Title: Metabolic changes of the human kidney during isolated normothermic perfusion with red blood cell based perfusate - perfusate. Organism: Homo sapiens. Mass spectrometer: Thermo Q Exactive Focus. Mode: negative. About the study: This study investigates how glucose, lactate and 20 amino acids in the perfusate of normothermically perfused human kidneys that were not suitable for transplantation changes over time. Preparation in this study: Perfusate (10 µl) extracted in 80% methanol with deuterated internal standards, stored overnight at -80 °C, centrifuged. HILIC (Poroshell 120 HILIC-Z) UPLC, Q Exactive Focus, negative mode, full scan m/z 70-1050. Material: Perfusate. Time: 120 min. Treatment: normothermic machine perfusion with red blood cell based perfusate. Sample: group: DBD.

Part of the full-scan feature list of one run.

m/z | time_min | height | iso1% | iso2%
78.958 | 15.81 | 1.8e5 | - | -
175.017 | 15.81 | 1.8e5 | - | -
174.899 | 15.81 | 4.8e4 | - | -
125.900 | 15.85 | 4.2e4 | - | -
78.958 | 15.86 | 1.7e5 | - | -
76.970 | 15.87 | 7.0e4 | - | -
156.894 | 15.88 | 3.3e4 | - | -
115.007 | 15.89 | 2.0e5 | - | -
374.865 | 15.91 | 3.3e4 | - | -
185.118 | 15.91 | 3.0e4 | - | -
125.900 | 15.91 | 3.4e4 | - | -
174.893 | 15.94 | 1.5e5 | - | -
111.009 | 15.94 | 6.2e4 | - | -
92.034 | 15.96 | 2.4e5 | - | -
140.120 | 15.98 | 5.7e4 | - | -
183.130 | 15.98 | 1.7e5 | - | -
125.900 | 15.98 | 4.0e4 | - | -
131.082 | 15.99 | 1.7e5 | - | -
78.958 | 16.00 | 1.8e5 | - | -
173.104 | 16.00 | 1.5e5 | - | -
174.907 | 16.02 | 3.5e4 | - | -
119.069 | 16.04 | 5.7e4 | - | -
125.900 | 16.04 | 4.0e4 | - | -
78.958 | 16.05 | 1.7e5 | - | -
140.986 | 16.05 | 8.8e4 | - | -
185.140 | 16.05 | 7.6e4 | - | -
130.060 | 16.06 | 2.8e4 | - | -
115.040 | 16.09 | 1.5e5 | - | -
125.900 | 16.09 | 3.9e4 | - | -
115.007 | 16.10 | 1.9e5 | - | -
120.035 | 16.10 | 1.6e5 | - | -
111.009 | 16.11 | 5.5e4 | - | -
150.002 | 16.11 | 3.1e4 | - | -
76.970 | 16.12 | 6.5e4 | - | -
78.958 | 16.13 | 1.7e5 | - | -
113.024 | 16.13 | 3.0e4 | - | -
130.060 | 16.13 | 3.1e4 | - | -
228.009 | 16.14 | 2.8e4 | - | -
175.016 | 16.15 | 1.3e5 | - | -
119.000 | 16.15 | 5.7e4 | - | -
92.034 | 16.16 | 2.4e5 | - | -
174.899 | 16.17 | 4.4e4 | - | -
125.900 | 16.17 | 3.8e4 | - | -
214.859 | 16.21 | 1.5e5 | - | -
292.836 | 16.21 | 3.7e4 | - | -
130.060 | 16.21 | 3.2e4 | - | -
218.852 | 16.22 | 8.7e4 | - | -
78.958 | 16.22 | 1.7e5 | - | -
175.018 | 16.23 | 1.6e5 | - | -
78.958 | 16.23 | 1.1e5 | - | -
174.908 | 16.23 | 3.1e4 | - | -
256.871 | 16.25 | 9.7e4 | 12 | -
130.060 | 16.26 | 3.1e4 | - | -
180.900 | 16.28 | 1.6e5 | - | -
125.900 | 16.28 | 3.6e4 | - | -
387.997 | 16.28 | 4.2e4 | - | -
130.060 | 16.29 | 3.0e4 | - | -
76.970 | 16.30 | 7.0e4 | - | -
174.899 | 16.32 | 3.7e4 | - | -
105.019 | 16.34 | 1.4e5 | - | -
175.017 | 16.35 | 1.4e5 | - | -
174.905 | 16.36 | 3.2e4 | - | -
78.958 | 16.38 | 1.5e5 | - | -
125.900 | 16.40 | 3.5e4 | - | -
76.970 | 16.41 | 6.2e4 | - | -
156.895 | 16.42 | 3.1e4 | - | -
175.018 | 16.43 | 1.5e5 | - | -
119.069 | 16.43 | 5.5e4 | - | -
92.034 | 16.44 | 2.5e5 | - | -
78.958 | 16.44 | 1.5e5 | - | -
92.034 | 16.47 | 2.5e5 | - | -
78.958 | 16.51 | 1.3e5 | - | -
228.008 | 16.51 | 3.5e4 | - | -
105.019 | 16.52 | 1.5e5 | - | -
125.900 | 16.52 | 3.4e4 | - | -
130.060 | 16.52 | 3.2e4 | - | -
78.958 | 16.53 | 1.7e5 | - | -
174.893 | 16.56 | 1.4e5 | - | -
172.106 | 16.57 | 2.9e4 | - | -
92.034 | 16.58 | 2.6e5 | - | -
175.019 | 16.58 | 1.4e5 | - | -
175.017 | 16.59 | 1.3e5 | - | -
76.970 | 16.60 | 7.4e4 | - | -
174.894 | 16.61 | 1.5e5 | - | -
118.999 | 16.61 | 5.3e4 | - | -
174.899 | 16.64 | 4.1e4 | - | -
115.007 | 16.66 | 2.1e5 | - | -
175.005 | 16.66 | 2.9e4 | - | -
92.034 | 16.66 | 2.6e5 | - | -
174.895 | 16.66 | 1.6e5 | - | -
122.025 | 16.66 | 3.5e4 | - | -
228.008 | 16.69 | 2.9e4 | - | -
175.020 | 16.74 | 1.3e5 | - | -
78.958 | 16.76 | 1.6e5 | - | -
119.000 | 16.76 | 5.5e4 | - | -
125.900 | 16.77 | 3.2e4 | - | -
76.970 | 16.78 | 6.3e4 | - | -
175.018 | 16.80 | 1.5e5 | - | -
130.060 | 16.80 | 3.2e4 | - | -
78.958 | 16.80 | 1.5e5 | - | -
140.986 | 16.81 | 1.0e5 | - | -
199.957 | 16.81 | 3.0e4 | - | -
78.958 | 16.82 | 1.6e5 | - | -
76.970 | 16.83 | 6.7e4 | - | -
125.900 | 16.84 | 2.9e4 | - | -
136.991 | 16.88 | 6.7e4 | - | -
130.060 | 16.90 | 2.8e4 | - | -
175.018 | 16.90 | 1.5e5 | - | -
119.069 | 16.90 | 5.5e4 | - | -
125.900 | 16.90 | 2.9e4 | - | -
76.970 | 16.93 | 6.6e4 | - | -
161.071 | 16.93 | 3.0e4 | - | -
174.893 | 16.96 | 1.3e5 | - | -
115.007 | 16.96 | 2.0e5 | - | -
79.956 | 16.97 | 3.0e4 | - | -
125.900 | 16.98 | 3.8e4 | - | -
174.907 | 16.98 | 3.5e4 | - | -
174.895 | 16.99 | 1.5e5 | - | -
119.000 | 16.99 | 5.4e4 | - | -
174.899 | 17.02 | 4.0e4 | - | -
174.893 | 17.03 | 1.3e5 | - | -
78.958 | 17.06 | 1.5e5 | - | -
119.070 | 17.06 | 5.4e4 | - | -
78.958 | 17.08 | 1.4e5 | - | -
78.958 | 17.12 | 1.7e5 | - | -
78.958 | 17.14 | 1.4e5 | - | -
174.893 | 17.16 | 1.2e5 | - | -
175.018 | 17.19 | 1.4e5 | - | -
78.958 | 17.21 | 1.5e5 | - | -
174.893 | 17.22 | 1.4e5 | - | -
176.064 | 17.22 | 2.8e4 | - | -
175.020 | 17.23 | 1.2e5 | - | -
119.070 | 17.23 | 4.6e4 | - | -
125.900 | 17.23 | 3.0e4 | - | -
78.959 | 17.23 | 1.5e5 | - | -
76.970 | 17.25 | 7.0e4 | - | -
175.005 | 17.26 | 2.8e4 | - | -
130.060 | 17.32 | 3.6e4 | - | -
174.895 | 17.32 | 1.5e5 | - | -
111.009 | 17.35 | 6.7e4 | - | -
175.019 | 17.36 | 1.4e5 | - | -
143.071 | 17.37 | 8.3e4 | - | -
174.893 | 17.38 | 1.3e5 | - | -
118.999 | 17.38 | 4.9e4 | - | -
228.009 | 17.38 | 3.0e4 | - | -
119.070 | 17.41 | 4.7e4 | - | -
174.899 | 17.42 | 4.3e4 | - | -
174.893 | 17.43 | 1.3e5 | - | -
78.958 | 17.43 | 1.4e5 | - | -
175.017 | 17.44 | 1.4e5 | - | -
217.854 | 17.45 | 1.8e5 | - | -
294.831 | 17.46 | 2.2e5 | 31 | 9
214.859 | 17.46 | 8.8e4 | - | -
218.852 | 17.46 | 4.7e4 | - | -
156.012 | 17.46 | 6.2e4 | - | -
78.958 | 17.48 | 1.4e5 | - | -
119.000 | 17.48 | 5.4e4 | - | -
174.895 | 17.49 | 1.4e5 | - | -
130.060 | 17.50 | 3.8e4 | - | -
101.024 | 17.51 | 1.2e5 | - | -
175.018 | 17.52 | 1.4e5 | - | -
125.900 | 17.52 | 3.3e4 | - | -
76.970 | 17.53 | 6.1e4 | - | -
78.958 | 17.54 | 1.5e5 | - | -
175.020 | 17.55 | 1.2e5 | - | -
119.070 | 17.55 | 4.8e4 | - | -
156.895 | 17.55 | 3.0e4 | - | -
76.970 | 17.56 | 6.8e4 | - | -
174.893 | 17.57 | 1.1e5 | - | -
79.956 | 17.57 | 2.8e4 | - | -
78.958 | 17.59 | 1.4e5 | - | -
119.069 | 17.59 | 5.5e4 | - | -
76.970 | 17.61 | 6.1e4 | - | -
119.000 | 17.61 | 5.2e4 | - | -
125.900 | 17.61 | 3.0e4 | - | -
103.040 | 17.62 | 1.5e5 | - | -
119.070 | 17.64 | 4.8e4 | - | -
174.908 | 17.67 | 3.1e4 | - | -
125.900 | 17.70 | 3.0e4 | - | -
76.970 | 17.70 | 6.7e4 | - | -
175.020 | 17.71 | 1.1e5 | - | -
119.071 | 17.71 | 4.4e4 | - | -
121.039 | 17.73 | 1.9e5 | - | -
119.000 | 17.73 | 5.5e4 | - | -
79.956 | 17.73 | 2.9e4 | - | -
125.900 | 17.74 | 3.3e4 | - | -
78.958 | 17.75 | 1.4e5 | - | -
175.006 | 17.75 | 3.0e4 | - | -
175.017 | 17.75 | 1.3e5 | - | -
119.069 | 17.75 | 6.0e4 | - | -
125.900 | 17.79 | 3.4e4 | - | -
360.958 | 17.81 | 8.2e4 | - | -
125.900 | 17.82 | 3.2e4 | - | -
76.970 | 17.85 | 6.1e4 | - | -
174.893 | 17.85 | 1.3e5 | - | -
136.991 | 17.85 | 7.4e4 | - | -
79.956 | 17.86 | 2.9e4 | - | -
125.900 | 17.87 | 3.1e4 | - | -
174.899 | 17.87 | 4.4e4 | - | -
174.895 | 17.89 | 1.4e5 | - | -
76.970 | 17.91 | 6.5e4 | - | -
130.060 | 17.91 | 3.7e4 | - | -
125.900 | 17.91 | 2.9e4 | - | -
78.958 | 17.93 | 1.5e5 | - | -
175.018 | 17.94 | 1.4e5 | - | -
140.986 | 17.94 | 8.8e4 | - | -
169.087 | 17.96 | 3.3e4 | - | -
78.958 | 17.96 | 1.3e5 | - | -
119.069 | 17.97 | 5.4e4 | - | -
174.893 | 17.97 | 1.3e5 | - | -
125.900 | 17.97 | 3.2e4 | - | -
76.970 | 17.99 | 6.8e4 | - | -
175.017 | 18.00 | 1.3e5 | - | -
174.895 | 18.02 | 1.4e5 | - | -
119.000 | 18.02 | 5.4e4 | - | -
445.034 | 18.03 | 3.2e4 | - | -
175.019 | 18.04 | 1.3e5 | - | -
175.020 | 18.06 | 9.6e4 | - | -
119.001 | 18.06 | 5.4e4 | - | -
119.071 | 18.06 | 4.1e4 | - | -
78.958 | 18.07 | 1.4e5 | - | -
76.970 | 18.08 | 8.4e4 | - | -
393.877 | 18.12 | 3.0e4 | - | -
76.970 | 18.12 | 6.8e4 | - | -
119.001 | 18.12 | 4.6e4 | - | -
119.069 | 18.14 | 5.8e4 | - | -
175.018 | 18.15 | 1.3e5 | - | -
185.118 | 18.15 | 3.2e4 | - | -
174.893 | 18.16 | 1.0e5 | - | -
78.959 | 18.17 | 8.4e4 | - | -
174.895 | 18.18 | 1.3e5 | - | -
131.071 | 18.18 | 4.9e4 | - | -
130.060 | 18.18 | 2.9e4 | - | -
125.900 | 18.19 | 2.9e4 | - | -
78.958 | 18.21 | 1.3e5 | - | -
162.982 | 18.21 | 8.4e4 | - | -
236.971 | 18.21 | 4.1e4 | - | -
228.009 | 18.21 | 3.5e4 | - | -
119.069 | 18.23 | 5.6e4 | - | -
175.018 | 18.23 | 1.2e5 | - | -
130.060 | 18.23 | 3.1e4 | - | -
92.034 | 18.25 | 2.6e5 | - | -
76.970 | 18.27 | 7.1e4 | - | -
117.056 | 18.28 | 3.8e4 | - | -
167.987 | 18.28 | 5.2e4 | - | -
78.958 | 18.32 | 1.3e5 | - | -
76.970 | 18.32 | 6.7e4 | - | -
130.060 | 18.34 | 3.2e4 | - | -
174.893 | 18.34 | 1.1e5 | - | -
118.999 | 18.34 | 5.3e4 | - | -
151.061 | 18.35 | 4.5e4 | - | -
125.900 | 18.37 | 3.0e4 | - | -
109.029 | 18.37 | 3.0e4 | - | -
76.970 | 18.37 | 6.5e4 | - | -
175.020 | 18.38 | 1.0e5 | - | -
174.895 | 18.40 | 1.1e5 | - | -
119.000 | 18.40 | 5.2e4 | - | -
136.991 | 18.41 | 7.0e4 | - | -
125.900 | 18.41 | 3.4e4 | - | -
119.068 | 18.41 | 4.6e4 | - | -
175.018 | 18.44 | 1.0e5 | - | -
76.970 | 18.44 | 7.3e4 | - | -
78.958 | 18.45 | 6.7e4 | - | -
130.060 | 18.45 | 3.6e4 | - | -
228.009 | 18.45 | 3.2e4 | - | -
349.098 | 18.46 | 9.3e4 | - | -
174.896 | 18.46 | 9.2e4 | - | -
125.900 | 18.46 | 3.1e4 | - | -
79.956 | 18.46 | 3.1e4 | - | -
174.893 | 18.48 | 9.6e4 | - | -
138.019 | 18.49 | 6.3e4 | - | -
171.102 | 18.51 | 1.6e5 | - | -
114.936 | 18.51 | 4.3e4 | - | -
140.986 | 18.51 | 1.1e5 | - | -
412.826 | 18.54 | 5.3e4 | 27 | -
430.836 | 18.55 | 7.7e4 | - | -
118.999 | 18.55 | 5.6e4 | - | -
76.970 | 18.55 | 7.3e4 | - | -
420.924 | 18.56 | 3.0e4 | - | -
105.019 | 18.57 | 1.4e5 | - | -
119.069 | 18.57 | 5.8e4 | - | -
384.903 | 18.57 | 2.9e4 | - | -
79.956 | 18.57 | 3.1e4 | - | -
76.970 | 18.58 | 7.0e4 | - | -
122.024 | 18.58 | 2.9e4 | - | -
125.900 | 18.59 | 3.3e4 | - | -
368.944 | 18.60 | 7.1e4 | - | -
342.947 | 18.61 | 4.3e4 | - | -
174.895 | 18.63 | 8.7e4 | - | -
119.000 | 18.63 | 5.5e4 | - | -
125.900 | 18.65 | 2.9e4 | - | -
348.103 | 18.66 | 1.4e5 | - | -
434.833 | 18.66 | 3.3e4 | - | -
79.956 | 18.66 | 2.8e4 | - | -
229.001 | 18.68 | 7.9e4 | - | -
749.125 | 18.68 | 3.2e4 | - | -
309.173 | 18.68 | 3.1e4 | - | -
76.970 | 18.69 | 7.4e4 | - | -
236.920 | 18.69 | 8.8e4 | - | -
175.017 | 18.69 | 8.2e4 | - | -
78.959 | 18.70 | 6.4e4 | - | -
76.970 | 18.71 | 8.5e4 | - | -
372.867 | 18.71 | 4.1e4 | - | -
228.004 | 18.72 | 1.0e5 | - | -
294.993 | 18.72 | 9.2e4 | - | -
119.070 | 18.72 | 4.9e4 | - | -
313.900 | 18.72 | 4.0e4 | - | -
168.980 | 18.72 | 1.5e5 | - | -
174.895 | 18.72 | 7.7e4 | - | -
119.001 | 18.72 | 5.4e4 | - | -
130.060 | 18.73 | 3.2e4 | - | -
125.900 | 18.76 | 3.3e4 | - | -
122.025 | 18.77 | 3.0e4 | - | -
175.020 | 18.78 | 6.3e4 | - | -
79.956 | 18.78 | 3.0e4 | - | -
125.900 | 18.78 | 3.4e4 | - | -
306.926 | 18.78 | 3.1e4 | - | -
324.937 | 18.80 | 6.5e4 | - | -
266.908 | 18.80 | 3.9e4 | - | -
185.154 | 18.80 | 3.2e4 | - | -
173.072 | 18.82 | 6.4e4 | - | -
408.888 | 18.82 | 9.1e4 | - | -
278.930 | 18.82 | 3.2e4 | - | -
390.878 | 18.83 | 5.5e4 | - | -
158.952 | 18.83 | 3.3e4 | - | -
258.877 | 18.83 | 3.0e4 | - | -
76.970 | 18.84 | 8.4e4 | - | -
96.960 | 18.85 | 8.6e4 | - | -
331.910 | 18.85 | 7.3e4 | - | -
190.035 | 18.85 | 3.7e4 | - | -
254.931 | 18.86 | 6.7e4 | - | -
314.897 | 18.86 | 3.5e4 | - | -
235.922 | 18.86 | 1.0e5 | - | -
467.047 | 18.86 | 4.1e4 | - | -
79.956 | 18.86 | 2.8e4 | - | -
167.983 | 18.87 | 2.2e5 | - | -
332.084 | 18.87 | 1.8e5 | - | -
245.015 | 18.87 | 1.1e5 | - | -
344.997 | 18.87 | 4.2e4 | - | -
356.907 | 18.87 | 3.8e4 | - | -
122.025 | 18.87 | 3.5e4 | - | -
184.994 | 18.88 | 1.1e5 | 13 | -
158.951 | 18.88 | 3.9e4 | - | -
341.999 | 18.88 | 2.9e4 | - | -
157.005 | 18.88 | 1.1e5 | - | -
298.894 | 18.88 | 4.3e4 | - | -
125.900 | 18.89 | 2.8e4 | - | -
253.933 | 18.91 | 1.0e5 | - | -
294.890 | 18.92 | 1.3e5 | - | -
254.938 | 18.92 | 4.5e4 | - | -
428.911 | 18.92 | 3.4e4 | - | -
76.970 | 18.93 | 8.9e4 | - | -
96.977 | 18.94 | 1.2e5 | - | -
158.952 | 18.94 | 4.7e4 | - | -
202.035 | 18.94 | 3.9e4 | - | -
156.005 | 18.94 | 1.9e5 | - | -
288.082 | 18.96 | 7.9e4 | - | -
297.153 | 18.97 | 2.9e4 | - | -
125.900 | 18.99 | 3.6e4 | - | -
76.970 | 19.00 | 9.0e4 | - | -
79.956 | 19.00 | 3.0e4 | - | -
175.020 | 19.01 | 4.1e4 | - | -
265.147 | 19.02 | 7.7e4 | - | -
228.009 | 19.03 | 2.9e4 | - | -
350.861 | 19.04 | 4.2e4 | - | -
140.986 | 19.05 | 9.6e4 | - | -
125.900 | 19.05 | 3.7e4 | - | -
79.956 | 19.05 | 3.3e4 | - | -
174.895 | 19.07 | 4.5e4 | - | -
76.970 | 19.08 | 1.1e5 | - | -
125.900 | 19.12 | 3.3e4 | - | -
213.963 | 19.13 | 4.7e4 | - | -
197.903 | 19.14 | 4.9e4 | - | -
437.059 | 19.14 | 3.0e4 | - | -
119.070 | 19.15 | 5.3e4 | - | -
125.900 | 19.17 | 3.4e4 | - | -
79.956 | 19.18 | 3.3e4 | - | -
288.949 | 19.18 | 3.3e4 | - | -
388.893 | 19.18 | 4.9e4 | 41 | -
118.999 | 19.19 | 5.0e4 | - | -
424.077 | 19.19 | 4.3e4 | - | -
139.007 | 19.20 | 4.8e4 | - | -
119.069 | 19.21 | 5.1e4 | - | -
78.958 | 19.21 | 4.5e4 | - | -
112.955 | 19.21 | 4.3e4 | - | -
175.018 | 19.21 | 3.8e4 | - | -
76.970 | 19.21 | 1.0e5 | - | -
78.959 | 19.23 | 4.8e4 | - | -
125.900 | 19.23 | 4.1e4 | - | -
110.975 | 19.23 | 3.2e4 | - | -
174.899 | 19.24 | 5.1e4 | - | -
289.076 | 19.25 | 2.2e5 | - | -
78.958 | 19.25 | 4.0e4 | - | -
285.919 | 19.26 | 8.5e4 | - | -
79.956 | 19.26 | 3.2e4 | - | -
270.888 | 19.26 | 4.6e4 | - | -
286.916 | 19.28 | 3.6e4 | - | -
125.900 | 19.28 | 3.4e4 | - | -
148.973 | 19.30 | 4.1e4 | - | -
174.894 | 19.30 | 2.8e4 | - | -
